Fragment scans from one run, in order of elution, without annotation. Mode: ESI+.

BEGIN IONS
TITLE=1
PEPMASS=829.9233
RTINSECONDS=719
159.062 12
180.229 9
184.995 10
227.067 26
248.254 10
283.106 10
295.260 9
321.031 11
325.203 10
353.082 10
360.322 9
363.109 20
380.135 9
430.478 9
431.133 15
432.127 9
438.709 9
449.358 10
475.523 10
499.155 12
552.790 9
553.558 10
555.691 12
557.160 9
571.781 10
602.692 100
603.692 47
605.595 10
631.584 10
657.605 9
687.071 10
760.776 10
813.674 9
827.027 10
828.017 9
828.147 25
END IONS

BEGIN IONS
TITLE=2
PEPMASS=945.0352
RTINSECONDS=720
227.067 28
262.278 20
312.337 6
347.381 6
376.406 12
447.054 6
489.545 6
499.166 8
503.509 6
503.585 7
510.457 6
538.507 6
557.514 6
571.489 6
585.549 9
586.559 6
616.588 6
616.716 100
616.855 7
617.718 29
618.708 10
629.539 7
630.575 7
648.544 7
649.545 7
665.561 9
665.648 7
666.558 8
667.557 11
674.847 6
689.646 6
712.879 5
839.944 11
941.349 7
943.020 13
943.216 7
END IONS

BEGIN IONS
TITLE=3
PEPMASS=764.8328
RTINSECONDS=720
91.028 28
143.155 30
159.043 37
165.152 25
195.219 27
196.196 26
227.070 100
228.250 33
288.315 26
431.139 25
452.519 44
454.521 28
460.067 28
537.514 26
539.498 55
567.185 24
569.543 26
587.634 28
600.580 26
610.741 28
639.615 47
640.622 36
647.644 26
683.689 26
685.790 30
702.623 26
702.714 26
704.853 83
705.856 51
714.485 27
728.910 26
730.725 24
733.895 26
761.579 30
762.766 77
763.003 34
END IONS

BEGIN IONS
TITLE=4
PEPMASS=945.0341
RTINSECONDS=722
218.256 4
224.281 4
227.071 8
262.277 5
263.281 6
312.070 4
317.395 4
363.117 6
371.398 4
376.406 6
431.132 4
471.537 4
472.527 6
491.583 4
494.823 3
495.833 7
503.576 8
504.582 5
509.533 4
550.447 4
571.489 5
573.487 5
586.552 5
589.536 4
615.501 5
616.717 100
617.719 24
618.710 4
619.726 7
629.556 5
630.578 4
634.745 5
635.613 4
648.556 4
665.566 13
666.573 3
END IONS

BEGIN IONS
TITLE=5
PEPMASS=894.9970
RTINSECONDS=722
147.136 6
159.048 11
203.078 6
210.262 7
221.266 6
224.281 16
227.071 20
238.263 6
246.270 8
252.254 12
262.277 11
376.408 20
377.012 7
377.282 6
395.455 6
431.135 8
499.163 6
503.573 11
506.555 6
544.491 6
588.675 9
597.739 7
603.710 6
616.715 100
617.723 46
618.731 12
625.190 13
632.722 17
634.719 8
646.744 6
647.719 6
828.132 6
830.089 6
838.200 6
864.926 8
879.658 7
END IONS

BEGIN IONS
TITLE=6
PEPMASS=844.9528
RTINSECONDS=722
224.280 20
227.071 17
238.257 8
248.246 11
262.283 9
264.289 9
291.349 9
348.362 9
362.380 16
363.109 9
376.403 21
403.145 9
407.187 10
433.146 9
475.531 15
490.562 10
503.577 15
504.576 9
512.367 10
520.240 9
556.543 8
565.550 15
567.593 9
572.265 10
588.670 55
589.662 12
602.693 20
603.694 15
606.700 9
616.714 45
617.716 16
618.691 20
621.712 10
776.788 14
843.028 100
844.951 11
END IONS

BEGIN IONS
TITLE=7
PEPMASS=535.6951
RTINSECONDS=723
107.107 41
167.154 39
191.244 35
227.069 80
266.102 35
271.269 35
279.307 35
287.874 35
290.955 39
308.362 38
312.103 45
318.958 40
353.027 39
363.117 52
363.976 41
399.191 44
431.142 38
433.136 48
436.469 41
452.019 41
453.408 42
464.550 34
465.262 36
472.041 34
490.061 58
492.883 38
495.604 36
499.551 40
509.287 41
520.855 36
532.632 40
533.649 100
END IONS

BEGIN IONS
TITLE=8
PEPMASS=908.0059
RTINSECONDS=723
206.202 3
224.280 10
227.070 28
228.074 3
248.254 12
295.092 13
301.146 3
339.415 3
362.385 10
363.112 11
377.430 3
431.146 6
475.527 4
489.549 8
499.162 8
505.592 3
538.527 3
555.521 4
561.566 3
566.723 3
575.652 4
587.583 3
602.694 100
603.700 50
604.701 16
605.705 3
606.595 3
620.715 5
621.716 3
632.736 4
635.209 4
636.609 3
703.235 11
771.258 5
839.277 6
905.092 3
END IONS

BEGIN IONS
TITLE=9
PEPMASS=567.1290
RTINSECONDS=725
91.023 7
157.066 8
159.044 34
192.874 9
209.153 6
210.251 6
216.098 8
227.070 87
247.303 8
289.270 6
295.093 29
310.333 11
347.171 7
363.116 100
364.124 12
371.356 7
401.381 6
407.139 9
429.519 8
431.141 55
438.241 6
465.764 6
467.230 6
494.828 9
497.666 6
499.234 6
510.846 8
520.859 9
521.863 9
522.827 6
532.644 8
533.613 6
561.401 6
564.758 6
564.791 6
565.580 8
END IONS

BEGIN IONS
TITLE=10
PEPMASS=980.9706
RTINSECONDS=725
205.214 9
227.068 18
229.223 11
243.052 16
244.248 9
262.275 9
267.092 9
313.345 11
337.108 16
344.317 9
363.117 13
367.447 9
381.291 10
437.413 12
503.574 13
508.397 10
522.873 12
535.763 9
585.824 9
602.696 100
603.690 33
604.703 10
613.516 9
616.719 48
617.714 19
637.558 14
639.597 11
644.664 10
664.641 9
666.561 9
674.674 9
697.776 9
733.822 10
894.883 9
901.099 17
922.002 16
END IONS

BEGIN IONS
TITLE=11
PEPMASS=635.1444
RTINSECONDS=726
130.058 8
157.026 7
158.963 8
159.048 28
161.052 8
190.144 11
227.067 92
228.067 7
239.247 8
264.208 7
295.096 12
301.369 10
354.393 8
363.117 100
431.139 60
432.137 13
443.519 9
446.016 9
464.761 8
474.489 8
499.165 13
502.530 8
503.190 8
503.514 8
505.505 8
538.460 8
561.587 8
564.260 8
567.646 8
571.203 8
575.559 8
588.623 9
599.194 10
607.623 8
632.661 8
632.818 7
END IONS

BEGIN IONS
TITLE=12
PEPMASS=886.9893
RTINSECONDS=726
159.046 11
210.260 6
224.274 13
227.065 18
246.269 8
258.250 7
260.257 9
377.436 6
379.448 8
392.409 16
395.481 11
396.475 11
493.566 8
494.576 9
519.573 22
533.534 9
535.508 7
559.569 7
581.585 9
591.575 13
592.570 9
604.680 8
608.583 8
609.585 35
610.599 7
610.698 7
611.642 16
619.599 14
620.742 9
632.719 100
633.722 36
634.732 7
635.210 7
667.176 7
733.865 16
885.030 7
END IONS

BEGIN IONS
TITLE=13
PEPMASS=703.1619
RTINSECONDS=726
159.046 12
227.067 20
363.115 5
431.140 11
432.138 4
459.459 3
473.483 5
486.459 3
499.155 4
531.524 3
543.557 2
559.563 72
560.566 26
567.184 5
587.574 19
588.572 6
619.617 100
620.617 28
621.625 3
699.855 3
END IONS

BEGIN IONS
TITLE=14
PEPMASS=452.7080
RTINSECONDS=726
113.100 97
159.048 62
227.064 62
261.155 100
315.341 65
371.355 51
385.174 57
385.370 78
389.047 58
END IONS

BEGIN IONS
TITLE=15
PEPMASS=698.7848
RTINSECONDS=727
131.036 10
155.067 9
159.048 12
219.029 8
227.069 100
227.112 7
228.076 7
295.322 7
309.019 7
325.305 6
339.365 7
357.319 8
359.365 7
363.115 10
418.371 8
431.138 47
432.154 12
469.162 7
499.166 22
502.829 6
563.471 7
567.190 44
632.816 6
650.659 7
658.639 6
695.746 7
695.888 8
695.936 7
696.833 8
697.012 14
697.046 12
END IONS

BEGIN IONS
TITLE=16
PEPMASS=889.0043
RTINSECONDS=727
159.045 13
210.259 10
224.280 17
227.070 25
237.196 7
278.278 8
363.119 11
376.403 8
392.409 11
431.142 7
464.465 7
491.551 11
493.574 11
494.814 7
532.528 7
549.532 11
581.577 9
592.561 7
608.573 8
609.587 21
610.591 9
610.632 7
611.599 8
611.640 9
616.717 31
619.622 10
620.735 12
621.744 9
632.719 100
633.720 47
634.677 14
634.730 9
635.730 7
652.220 7
786.700 6
887.078 68
END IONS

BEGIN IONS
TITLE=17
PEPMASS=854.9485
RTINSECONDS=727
159.047 7
210.258 13
224.285 7
227.070 16
229.084 7
234.262 5
241.237 5
248.255 8
302.283 5
305.339 5
313.359 5
314.342 5
362.383 18
363.387 10
431.135 5
447.110 5
475.523 9
487.176 5
489.544 6
490.558 7
503.565 7
549.530 5
577.578 5
582.187 5
602.696 100
603.698 24
605.695 5
616.720 9
618.781 5
620.715 5
630.738 6
631.742 9
652.209 6
689.012 5
720.230 5
852.150 6
END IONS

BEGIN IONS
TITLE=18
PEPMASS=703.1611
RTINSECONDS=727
159.046 2
227.069 11
363.117 2
431.139 8
459.457 4
473.479 5
485.482 2
486.453 2
499.158 2
531.513 4
559.563 65
560.567 19
561.571 4
567.180 3
587.572 17
588.574 7
619.618 100
620.620 30
END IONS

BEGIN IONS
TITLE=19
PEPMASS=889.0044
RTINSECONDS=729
210.250 16
224.280 19
227.069 45
240.279 10
250.237 14
265.299 13
278.283 27
379.442 11
392.409 15
489.220 10
490.802 10
493.572 38
494.572 15
494.826 11
536.518 12
549.537 15
551.547 11
591.572 16
602.699 23
603.692 12
604.683 10
609.591 51
610.589 24
611.641 41
612.643 12
616.715 44
620.738 32
621.738 13
632.717 100
633.724 54
634.728 15
733.880 27
758.782 10
886.124 10
886.986 10
887.075 43
END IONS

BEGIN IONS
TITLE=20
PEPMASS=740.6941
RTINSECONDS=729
130.056 3
159.046 3
214.124 3
227.070 7
283.224 3
315.264 3
422.464 3
431.123 4
451.053 3
459.453 5
460.450 5
473.470 4
480.464 5
516.540 4
531.517 4
531.553 3
533.579 4
545.529 4
559.562 61
560.567 29
561.569 12
579.562 3
583.166 3
587.573 13
588.575 12
619.617 100
620.618 44
621.627 18
635.633 3
637.620 3
681.425 3
736.675 4
737.672 16
737.771 3
738.676 9
738.780 6
END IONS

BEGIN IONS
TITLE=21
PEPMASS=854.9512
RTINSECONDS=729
204.248 8
227.066 32
262.212 8
262.275 9
312.095 9
347.422 9
362.378 14
363.114 9
364.400 9
376.304 8
377.363 9
392.404 8
475.528 13
489.548 10
495.819 8
498.144 9
499.162 14
503.577 17
516.184 9
545.070 8
567.182 9
584.179 9
601.693 9
602.692 100
603.697 72
604.653 12
604.697 14
616.718 27
617.014 8
617.714 21
618.719 17
620.705 11
632.721 15
634.747 9
703.231 8
852.032 12
END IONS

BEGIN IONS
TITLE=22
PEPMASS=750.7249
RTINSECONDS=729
159.045 3
196.208 3
225.235 3
227.066 10
228.070 5
354.031 3
387.412 3
395.354 3
435.509 4
494.550 5
494.828 6
495.549 4
543.445 3
559.559 7
559.623 4
574.583 4
575.570 4
577.573 3
603.575 4
618.815 3
633.637 18
634.639 4
649.644 5
653.664 5
693.715 4
694.689 4
695.706 5
709.753 100
710.754 63
711.753 39
712.753 16
713.759 6
747.243 7
747.293 7
748.244 12
748.909 3
END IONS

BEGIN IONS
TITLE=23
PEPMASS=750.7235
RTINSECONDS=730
159.048 3
169.205 2
227.068 4
310.342 2
419.348 2
475.464 2
559.557 2
573.585 4
575.568 2
576.566 3
585.558 3
587.578 3
594.593 3
599.593 2
602.569 2
631.746 2
633.637 14
634.638 5
649.644 2
663.667 4
684.931 2
693.710 7
694.716 4
695.724 5
709.750 100
710.753 49
711.169 3
711.751 58
712.752 19
713.770 3
747.238 5
748.243 4
END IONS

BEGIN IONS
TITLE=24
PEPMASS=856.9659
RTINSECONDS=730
159.047 24
219.885 9
224.279 12
227.072 29
244.067 7
262.278 25
263.291 10
347.730 7
362.387 7
363.113 12
364.267 9
376.409 19
377.408 14
445.415 7
475.451 7
489.556 11
503.475 8
503.571 19
583.598 9
600.675 7
602.691 96
603.697 38
604.702 11
616.715 100
617.714 38
618.716 26
620.711 14
632.728 10
633.767 8
634.728 15
720.224 15
784.701 7
794.589 8
853.997 9
854.097 10
855.033 31
END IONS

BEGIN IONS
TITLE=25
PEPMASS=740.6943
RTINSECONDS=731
184.982 3
227.067 8
227.112 4
235.014 3
348.272 3
363.119 3
431.143 4
459.460 3
473.478 6
474.484 4
486.469 5
501.481 3
512.438 3
513.500 4
531.502 3
549.689 3
559.507 3
559.561 72
560.566 28
561.497 3
561.563 6
587.574 18
588.578 4
617.751 3
619.503 3
619.614 100
620.221 3
620.621 42
621.624 7
622.621 9
622.961 3
635.627 4
692.627 4
737.677 5
737.788 3
738.682 7
END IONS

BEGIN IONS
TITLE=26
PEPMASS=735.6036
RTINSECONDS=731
159.044 17
205.230 9
227.068 38
272.170 9
295.107 15
332.019 9
363.114 47
421.037 9
431.142 28
494.829 26
553.531 10
559.563 83
560.561 17
567.189 13
575.471 11
575.507 19
576.495 11
576.592 13
577.589 11
587.571 27
588.571 11
602.572 15
608.555 10
619.616 100
619.717 10
620.621 19
631.684 10
635.627 11
653.616 15
689.609 9
690.620 14
691.615 13
732.980 12
733.212 9
733.917 11
734.035 13
END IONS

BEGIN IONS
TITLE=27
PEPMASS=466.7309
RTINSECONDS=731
130.051 27
159.046 29
227.064 24
253.019 27
266.100 50
267.101 27
271.120 32
363.121 23
404.476 25
432.397 25
460.396 23
461.015 27
464.003 24
464.509 32
464.763 27
466.737 100
END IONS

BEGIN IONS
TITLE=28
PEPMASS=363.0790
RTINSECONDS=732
91.021 4
117.127 5
130.831 4
159.046 92
159.095 5
161.087 4
207.240 3
227.070 100
228.073 8
229.076 4
273.186 5
295.086 3
297.155 5
297.292 4
299.368 4
310.791 4
341.184 3
361.343 3
361.382 6
361.418 10
END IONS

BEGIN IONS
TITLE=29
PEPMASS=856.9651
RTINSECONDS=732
199.053 6
206.181 6
210.259 7
224.280 10
225.283 6
248.256 11
249.253 7
262.274 12
263.281 10
264.311 6
299.258 6
320.362 6
336.403 8
362.387 7
376.402 12
377.409 9
448.162 6
448.507 7
477.545 6
478.581 7
489.539 7
503.569 9
525.509 6
576.466 6
580.621 8
600.678 7
602.688 84
603.700 37
616.711 100
617.717 20
618.724 8
632.716 8
634.740 8
854.153 7
855.032 22
855.269 7
END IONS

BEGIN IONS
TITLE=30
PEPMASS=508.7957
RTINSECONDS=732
155.926 97
195.213 60
227.067 100
228.064 70
245.216 63
305.046 57
341.379 67
363.109 68
371.348 73
410.684 59
439.365 60
459.456 65
486.257 59
489.704 60
491.750 59
493.799 62
501.160 60
506.516 63
506.810 44
END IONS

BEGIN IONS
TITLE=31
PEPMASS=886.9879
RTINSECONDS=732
159.045 15
193.219 9
224.285 10
227.066 25
250.237 14
264.293 9
324.325 9
374.387 10
377.435 11
392.413 11
393.409 10
395.456 15
493.571 11
494.821 11
510.527 15
531.515 10
535.500 13
549.531 12
564.519 10
566.576 9
578.565 10
581.579 14
591.578 10
592.565 11
602.689 11
602.730 10
605.659 12
609.589 22
610.594 16
610.632 11
611.622 16
632.721 100
633.724 18
634.740 19
791.176 9
884.189 9
END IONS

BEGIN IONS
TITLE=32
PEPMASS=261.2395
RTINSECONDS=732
76.041 84
181.077 70
192.081 70
204.256 100
259.159 80
END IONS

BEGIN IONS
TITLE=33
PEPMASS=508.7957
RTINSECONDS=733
93.948 43
159.046 45
227.069 100
246.231 41
271.217 49
281.022 51
305.051 41
307.095 52
309.058 49
336.368 42
371.355 56
373.065 48
383.002 52
422.334 48
438.457 41
439.378 80
444.219 41
447.000 53
447.985 46
454.025 42
466.726 48
472.509 45
505.671 61
505.783 58
506.535 42
506.687 52
506.814 46
END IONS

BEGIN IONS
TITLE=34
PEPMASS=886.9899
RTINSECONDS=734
136.104 10
159.049 10
218.036 10
218.198 10
227.067 50
246.267 11
260.257 16
355.384 10
365.363 11
377.440 17
395.453 17
431.138 24
453.551 11
493.584 10
494.818 20
510.518 13
520.639 13
535.502 17
536.520 27
537.499 10
549.544 16
550.531 13
583.581 12
602.690 25
605.661 10
608.592 11
609.578 13
610.586 12
611.642 12
620.603 10
632.715 100
633.715 45
634.717 26
733.859 17
870.905 11
885.037 21
END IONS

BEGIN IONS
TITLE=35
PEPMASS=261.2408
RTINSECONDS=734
189.083 91
233.237 55
254.894 100
259.154 69
259.247 62
END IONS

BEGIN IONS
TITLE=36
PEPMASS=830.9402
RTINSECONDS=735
224.272 3
227.059 3
248.245 11
362.371 11
475.514 2
489.532 7
490.538 2
602.675 100
603.679 29
604.680 5
620.699 6
621.694 4
828.978 2
END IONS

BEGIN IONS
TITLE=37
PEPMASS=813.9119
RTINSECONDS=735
136.141 4
145.063 4
146.186 4
149.130 4
201.052 6
209.048 5
227.061 6
240.250 4
363.104 6
365.119 4
400.399 4
431.124 6
449.447 4
465.178 4
471.444 4
490.526 4
502.340 4
509.409 5
533.522 5
534.525 43
535.532 100
536.537 39
537.540 4
538.534 4
544.190 4
559.332 4
575.714 4
588.641 5
589.662 5
609.209 4
677.239 4
725.058 4
730.675 4
761.195 4
797.205 4
812.064 4
END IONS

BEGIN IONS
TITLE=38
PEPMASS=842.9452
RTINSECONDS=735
209.138 7
210.255 6
227.065 37
228.064 8
248.246 15
295.083 5
348.344 20
363.110 6
376.395 5
431.123 10
454.894 6
461.489 21
476.531 7
503.505 5
503.581 6
531.509 7
548.535 6
559.497 6
562.566 6
567.164 17
567.579 16
588.653 100
589.657 63
590.668 12
591.553 10
602.676 8
607.681 6
616.695 15
617.698 11
618.665 13
634.731 6
635.194 8
703.222 8
705.252 6
771.235 9
802.718 6
END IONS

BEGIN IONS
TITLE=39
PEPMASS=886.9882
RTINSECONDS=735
122.152 11
159.042 11
210.252 15
227.062 74
234.260 16
260.255 17
297.278 10
363.101 11
363.372 9
377.390 11
392.396 18
422.448 13
476.488 11
504.604 10
507.300 11
515.505 12
519.554 15
522.851 9
535.502 14
538.573 10
549.538 10
559.144 14
559.549 9
602.674 13
609.570 26
610.584 17
611.631 24
616.131 11
632.698 100
633.702 53
637.693 10
652.609 10
744.929 20
766.542 10
871.015 12
885.087 10
END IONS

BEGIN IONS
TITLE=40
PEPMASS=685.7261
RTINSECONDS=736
151.005 36
227.060 79
227.150 33
241.078 33
265.216 35
282.175 29
290.242 31
344.032 32
357.239 37
363.093 31
380.092 29
381.317 39
404.891 31
431.108 31
451.397 31
481.473 43
496.529 28
504.477 28
525.477 28
533.827 30
543.500 31
547.526 43
594.092 36
603.892 33
609.682 30
621.216 30
638.689 28
639.837 29
643.825 31
651.697 31
683.023 31
683.756 100
END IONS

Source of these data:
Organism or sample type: Cyanobacteria
Instrument: maXis
Preparation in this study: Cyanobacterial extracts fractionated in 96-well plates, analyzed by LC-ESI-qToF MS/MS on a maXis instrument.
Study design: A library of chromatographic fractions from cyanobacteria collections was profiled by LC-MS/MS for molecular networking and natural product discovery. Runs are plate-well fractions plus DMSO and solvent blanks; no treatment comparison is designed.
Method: LC-ESI-qToF MS/MS, maXis
Data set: Cyanobacteria
